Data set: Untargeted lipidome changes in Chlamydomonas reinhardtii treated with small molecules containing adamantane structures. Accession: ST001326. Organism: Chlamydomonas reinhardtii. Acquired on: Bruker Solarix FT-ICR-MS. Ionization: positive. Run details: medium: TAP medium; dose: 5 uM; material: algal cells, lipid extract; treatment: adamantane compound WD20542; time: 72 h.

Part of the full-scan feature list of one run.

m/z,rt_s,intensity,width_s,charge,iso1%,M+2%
914.748,1584,3.1e6,28,-,-,-
253.533,1584,2.0e6,8,3,73,-
1940.490,1584,4.4e6,9,-,-,-
380.318,1584,3.6e6,6,2,57,-
846.668,1584,2.9e6,7,-,-,-
931.698,1584,2.7e6,15,1,50,-
766.518,1584,2.6e6,15,1,54,-
772.567,1584,2.3e6,19,-,-,-
914.662,1584,2.2e6,20,-,-,-
444.340,1585,5.3e6,13,2,57,-
767.614,1585,4.0e6,17,-,-,-
766.634,1585,4.0e6,7,-,-,-
954.602,1585,3.7e6,13,-,-,-
888.520,1585,3.5e6,17,1,64,-
1944.701,1585,2.8e6,9,-,-,-
862.647,1585,2.6e6,14,1,62,-
824.598,1585,2.5e6,14,-,-,-
1026.732,1585,2.3e6,11,1,60,-
938.674,1586,7.0e6,9,1,56,-
938.507,1586,3.4e6,12,1,54,-
758.515,1586,2.8e6,11,-,-,-
854.687,1586,3.7e6,6,-,-,-
862.702,1586,3.0e6,11,-,-,-
915.753,1586,2.0e6,22,1,77,-
958.804,1586,1.9e6,17,-,-,-
938.584,1587,4.7e6,15,1,56,-
183.642,1587,4.0e6,11,-,-,-
760.701,1587,3.5e6,5,-,-,-
1923.821,1587,2.9e6,15,-,-,-
928.427,1587,1.9e6,25,1,58,-
930.755,1588,4.2e6,5,1,58,-
845.537,1588,2.5e6,15,1,57,-
1631.244,1588,2.1e6,12,-,-,-
1007.469,1588,2.1e6,17,1,70,-
818.511,1588,4.6e6,15,1,44,-
190.145,1588,4.0e6,7,-,-,-
864.660,1588,3.4e6,5,-,-,-
846.604,1588,3.2e6,13,-,-,-
866.553,1588,2.7e6,19,1,63,-
1631.215,1588,2.4e6,6,-,-,-
892.558,1588,2.4e6,19,1,65,-
914.726,1588,2.4e6,8,-,-,-
891.750,1588,2.0e6,12,-,-,-
938.649,1589,6.6e6,7,1,60,-
354.262,1589,3.8e6,25,2,47,-
409.295,1589,2.8e6,12,-,-,-
840.613,1589,2.5e6,17,-,-,-
1000.706,1589,1.9e6,9,-,-,-
954.583,1590,4.2e6,9,1,56,-
1008.667,1590,3.3e6,15,-,-,-
737.587,1590,3.2e6,13,-,-,-
367.814,1590,2.1e6,3,-,-,-
845.655,1590,7.6e6,15,1,70,22
253.524,1590,6.5e6,15,3,50,-
792.505,1590,5.6e6,17,1,48,-
872.529,1590,4.3e6,9,-,-,-
190.153,1590,4.2e6,24,-,-,-
396.290,1590,3.4e6,17,2,46,-
929.508,1590,2.6e6,23,-,-,-
954.507,1590,2.4e6,29,1,68,-
760.305,1590,2.4e6,7,-,-,-
770.490,1590,2.0e6,11,1,44,-
763.487,1590,1.9e6,14,-,-,-
892.629,1591,5.6e6,21,1,58,-
845.602,1591,5.1e6,16,-,-,-
1932.100,1591,5.1e6,14,-,-,-
1007.561,1591,3.4e6,13,1,72,31
354.274,1591,2.5e6,20,2,48,-
866.622,1592,5.9e6,26,1,63,-
734.270,1592,4.9e6,5,-,-,-
818.449,1592,3.2e6,14,-,-,-
381.299,1592,2.2e6,3,-,-,-
766.573,1592,6.0e6,12,-,-,-
708.417,1592,4.7e6,13,1,50,-
253.872,1592,3.2e6,15,-,-,-
190.146,1593,6.0e6,8,-,-,-
190.149,1593,5.7e6,12,-,-,-
840.661,1593,4.0e6,8,1,55,-
381.291,1593,3.4e6,11,-,-,-
893.488,1593,2.7e6,10,-,-,-
794.568,1593,2.4e6,7,-,-,-
1442.058,1593,2.3e6,3,-,-,-
154.426,1593,2.2e6,6,-,-,-
152.122,1593,2.0e6,8,-,-,-
253.518,1594,6.1e6,8,3,58,-
1008.650,1594,3.5e6,10,-,-,-
190.396,1594,2.6e6,13,-,-,-
866.484,1594,2.2e6,21,-,-,-
735.164,1594,3.1e6,9,-,-,-
894.645,1594,2.2e6,17,-,-,-
183.893,1595,5.2e6,9,-,-,-
734.803,1595,3.5e6,6,-,-,-
1923.801,1595,2.8e6,13,-,-,-
782.512,1595,2.2e6,14,-,-,-
253.882,1595,2.1e6,5,-,-,-
1632.197,1595,2.0e6,9,-,-,-
183.889,1595,2.0e6,6,-,-,-
761.359,1596,7.9e6,4,-,-,-
1007.647,1596,5.2e6,10,-,-,-
1520.121,1596,3.9e6,8,-,-,-
